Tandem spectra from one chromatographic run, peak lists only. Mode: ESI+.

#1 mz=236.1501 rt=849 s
```text
121.057 <7>,
122.097 <10>,
134.054 <11>,
172.104 <6>,
180.051 <10>,
181.107 <13>,
190.131 <100>,
191.083 <22>,
193.065 <11>,
194.123 <25>,
195.010 <4>,
206.108 <4>,
207.054 <22>,
208.113 <26>,
209.159 <21>,
217.156 <8>,
218.187 <15>,
219.194 <11>
```

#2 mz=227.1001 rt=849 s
```text
86.118 <18>,
142.058 <12>,
157.164 <25>,
170.113 <25>,
171.116 <8>,
180.022 <11>,
181.113 <18>,
182.041 <71>,
183.093 <19>,
184.051 <7>,
185.081 <28>,
186.039 <18>,
199.135 <100>,
200.111 <26>,
208.147 <34>,
209.063 <37>,
210.134 <26>,
210.958 <10>
```

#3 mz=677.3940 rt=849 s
```text
327.277 <25>,
371.208 <45>,
375.092 <26>,
415.293 <32>,
459.218 <30>,
503.263 <27>,
547.238 <29>,
551.264 <23>,
580.243 <25>,
611.145 <22>,
632.138 <20>,
633.333 <19>,
648.279 <20>,
650.170 <25>,
655.246 <34>,
658.244 <56>,
659.234 <100>,
660.264 <44>
```

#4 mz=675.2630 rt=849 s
```text
544.362 <11>,
545.489 <9>,
562.184 <13>,
599.250 <9>,
608.648 <10>,
610.219 <9>,
612.319 <15>,
629.192 <24>,
630.259 <22>,
631.266 <11>,
638.285 <11>,
639.217 <21>,
640.363 <11>,
646.330 <14>,
647.254 <25>,
656.204 <45>,
657.243 <100>,
658.230 <28>
```

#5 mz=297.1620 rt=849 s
```text
223.183 <6>,
241.182 <100>,
242.144 <13>,
268.150 <5>,
269.129 <15>
```

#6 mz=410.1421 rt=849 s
```text
261.087 <10>,
279.092 <11>,
281.111 <25>,
291.140 <11>,
309.069 <44>,
362.107 <46>,
363.165 <35>,
364.143 <17>,
365.201 <11>,
366.092 <51>,
367.046 <15>,
380.145 <35>,
381.172 <20>,
382.086 <19>,
383.077 <10>,
391.149 <35>,
392.181 <100>,
393.187 <10>
```

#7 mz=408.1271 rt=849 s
```text
223.235 <34>,
251.162 <13>,
263.042 <16>,
279.023 <100>,
280.032 <20>,
293.114 <11>,
297.175 <24>,
307.105 <80>,
308.084 <19>,
346.080 <15>,
362.170 <35>,
363.153 <39>,
364.180 <15>,
366.076 <10>,
380.126 <63>,
381.048 <12>,
390.151 <47>,
391.180 <41>
```

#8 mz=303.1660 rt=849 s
```text
120.106 <5>,
190.129 <6>,
205.028 <5>,
217.109 <100>,
218.113 <51>,
219.129 <7>,
232.160 <7>,
235.083 <52>,
236.095 <16>,
244.071 <5>,
247.066 <16>,
248.022 <5>,
257.147 <5>,
273.165 <48>,
274.041 <14>,
275.048 <9>,
285.122 <31>,
286.116 <8>
```

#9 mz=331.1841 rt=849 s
```text
200.103 <11>,
201.060 <6>,
233.168 <4>,
261.055 <5>,
271.176 <5>,
276.134 <10>,
285.126 <62>,
286.105 <36>,
287.101 <8>,
288.179 <11>,
289.090 <6>,
299.090 <5>,
302.289 <4>,
303.144 <100>,
304.121 <39>,
313.197 <30>,
314.145 <28>,
315.072 <4>
```

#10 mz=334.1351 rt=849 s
```text
247.098 <9>,
260.190 <7>,
261.140 <10>,
274.170 <8>,
281.151 <14>,
287.053 <24>,
288.075 <25>,
289.116 <30>,
290.152 <14>,
291.113 <20>,
292.079 <11>,
293.177 <54>,
305.183 <100>,
306.132 <69>,
307.107 <37>,
315.140 <35>,
316.126 <15>,
317.091 <61>
```

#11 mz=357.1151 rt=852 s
```text
126.140 <10>,
200.130 <9>,
204.201 <6>,
210.101 <27>,
228.080 <100>,
233.080 <29>,
238.050 <8>,
243.003 <10>,
266.080 <31>,
277.086 <11>,
286.271 <8>,
290.194 <6>,
297.830 <6>,
299.089 <7>,
310.969 <15>,
312.274 <8>,
329.168 <13>,
338.953 <7>
```

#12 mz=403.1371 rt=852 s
```text
237.154 <16>,
247.216 <15>,
259.987 <16>,
261.161 <13>,
289.163 <27>,
298.200 <23>,
357.128 <22>,
358.006 <27>,
359.274 <30>,
360.104 <30>,
361.288 <19>,
367.283 <15>,
374.140 <31>,
375.221 <100>,
376.104 <18>,
384.165 <51>,
385.093 <35>,
386.076 <31>
```

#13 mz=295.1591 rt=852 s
```text
166.105 <19>,
182.124 <100>,
184.108 <15>,
194.053 <9>,
199.130 <4>,
209.147 <5>,
210.109 <4>,
211.117 <18>,
223.109 <4>,
227.183 <50>,
239.174 <45>,
249.115 <5>,
250.179 <4>,
251.094 <76>,
251.891 <8>,
267.192 <38>,
268.157 <4>,
277.157 <23>
```

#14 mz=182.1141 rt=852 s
```text
83.950 <4>,
98.055 <5>,
110.029 <18>,
112.109 <7>,
124.071 <5>,
126.076 <5>,
136.109 <3>,
139.072 <13>,
140.073 <100>,
140.986 <8>,
154.084 <85>,
155.072 <6>,
164.133 <40>,
165.030 <9>
```

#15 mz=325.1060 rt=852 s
```text
166.097 <5>,
167.067 <4>,
211.053 <3>,
271.081 <3>,
278.075 <8>,
279.109 <94>,
280.054 <10>,
294.058 <5>,
296.132 <14>,
297.074 <17>,
306.252 <5>,
307.044 <100>
```

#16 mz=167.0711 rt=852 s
```text
107.051 <9>,
109.102 <5>,
125.118 <7>,
137.129 <6>,
139.004 <9>,
140.051 <100>,
141.083 <14>,
148.186 <5>,
149.174 <23>
```

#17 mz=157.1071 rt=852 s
```text
70.086 <75>,
88.025 <7>,
94.009 <6>,
97.023 <6>,
115.072 <7>,
129.118 <100>,
129.980 <20>,
139.878 <7>,
151.175 <5>,
153.094 <5>
```

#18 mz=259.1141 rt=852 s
```text
188.032 <23>,
206.072 <4>,
215.197 <4>,
223.145 <7>,
241.112 <100>,
242.070 <11>
```

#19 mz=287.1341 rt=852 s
```text
172.073 <4>,
198.104 <4>,
241.087 <5>,
242.095 <8>,
244.144 <11>,
258.064 <11>,
259.075 <100>,
260.065 <21>,
268.111 <9>,
269.242 <9>,
270.053 <37>
```

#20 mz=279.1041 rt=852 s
```text
166.984 <4>,
194.944 <7>,
203.056 <4>,
209.092 <7>,
222.142 <5>,
227.123 <9>,
233.179 <8>,
234.022 <3>,
234.933 <9>,
236.258 <7>,
237.126 <43>,
249.017 <4>,
250.133 <33>,
251.158 <100>,
260.182 <14>,
261.043 <50>,
263.162 <10>,
276.126 <4>
```

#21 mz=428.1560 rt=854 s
```text
309.107 <13>,
327.109 <22>,
328.053 <4>,
362.113 <8>,
380.141 <41>,
381.137 <10>,
382.142 <4>,
410.107 <100>,
411.075 <25>
```

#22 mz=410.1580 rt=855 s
```text
233.115 <6>,
261.046 <16>,
281.121 <48>,
282.077 <6>,
291.140 <17>,
299.117 <7>,
309.062 <100>,
310.086 <20>,
327.104 <8>,
338.097 <16>,
362.086 <96>,
363.109 <22>,
364.121 <12>,
366.158 <85>,
367.120 <23>,
380.091 <30>,
382.145 <8>,
392.146 <27>
```

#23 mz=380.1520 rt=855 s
```text
261.124 <22>,
262.079 <10>,
279.139 <37>,
280.175 <11>,
334.202 <4>,
335.112 <6>,
362.100 <100>,
363.040 <34>
```

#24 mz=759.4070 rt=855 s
```text
270.157 <11>,
278.184 <4>,
298.176 <14>,
369.198 <31>,
370.180 <7>,
454.302 <15>,
455.280 <4>,
462.245 <6>,
482.258 <49>,
483.267 <15>,
614.367 <4>,
617.324 <45>,
618.309 <18>,
626.315 <6>,
645.337 <100>,
646.335 <34>,
741.332 <9>,
742.316 <8>
```

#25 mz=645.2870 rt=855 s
```text
270.205 <4>,
298.110 <5>,
369.143 <11>,
416.245 <13>,
454.269 <5>,
482.239 <45>,
483.208 <6>,
487.182 <6>,
532.241 <8>,
600.308 <7>,
601.324 <4>,
617.352 <100>,
618.376 <14>,
627.319 <8>,
628.265 <4>
```

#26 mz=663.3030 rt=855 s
```text
387.229 <8>,
416.230 <8>,
454.235 <10>,
461.280 <20>,
479.117 <9>,
480.331 <12>,
482.247 <10>,
500.435 <8>,
505.211 <13>,
550.146 <54>,
618.323 <37>,
619.323 <8>,
620.119 <18>,
634.590 <7>,
635.318 <100>,
636.237 <11>,
645.298 <55>,
646.354 <19>
```

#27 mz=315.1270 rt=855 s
```text
168.060 <9>,
228.147 <100>,
229.028 <20>,
271.199 <3>,
273.115 <8>,
287.177 <6>,
288.053 <5>,
297.127 <22>,
298.112 <5>
```

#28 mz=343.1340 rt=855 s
```text
210.081 <14>,
228.093 <100>,
228.974 <15>,
243.038 <6>,
269.188 <6>,
283.070 <6>,
296.121 <10>,
297.137 <24>,
298.235 <13>,
299.075 <6>,
300.151 <6>,
301.142 <12>,
314.111 <33>,
315.172 <90>,
316.239 <20>,
324.169 <23>,
325.113 <53>,
326.166 <22>
```

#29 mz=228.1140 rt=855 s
```text
128.024 <21>,
144.073 <8>,
146.115 <7>,
156.158 <6>,
158.145 <5>,
159.053 <7>,
172.162 <56>,
182.030 <25>,
186.135 <39>,
187.125 <5>,
198.142 <4>,
200.066 <100>,
200.773 <14>,
210.163 <47>,
211.093 <12>,
212.081 <3>,
213.101 <82>,
214.107 <8>
```

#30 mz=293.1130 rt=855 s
```text
204.120 <9>,
219.154 <6>,
220.083 <4>,
221.148 <17>,
231.175 <4>,
246.094 <4>,
247.111 <57>,
248.142 <14>,
249.062 <44>,
250.066 <9>,
251.084 <7>,
264.184 <14>,
265.116 <100>,
266.104 <10>,
274.251 <5>,
275.105 <36>,
276.033 <6>,
283.064 <12>
```

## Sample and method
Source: Trichophyton erinacei
Mass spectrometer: Orbitrap Fusion
Extract: HP-20 resin, acetone eluate
Strain: IMI 101051
Material: culture broth extract
Medium: Sabouraud dextrose broth
Data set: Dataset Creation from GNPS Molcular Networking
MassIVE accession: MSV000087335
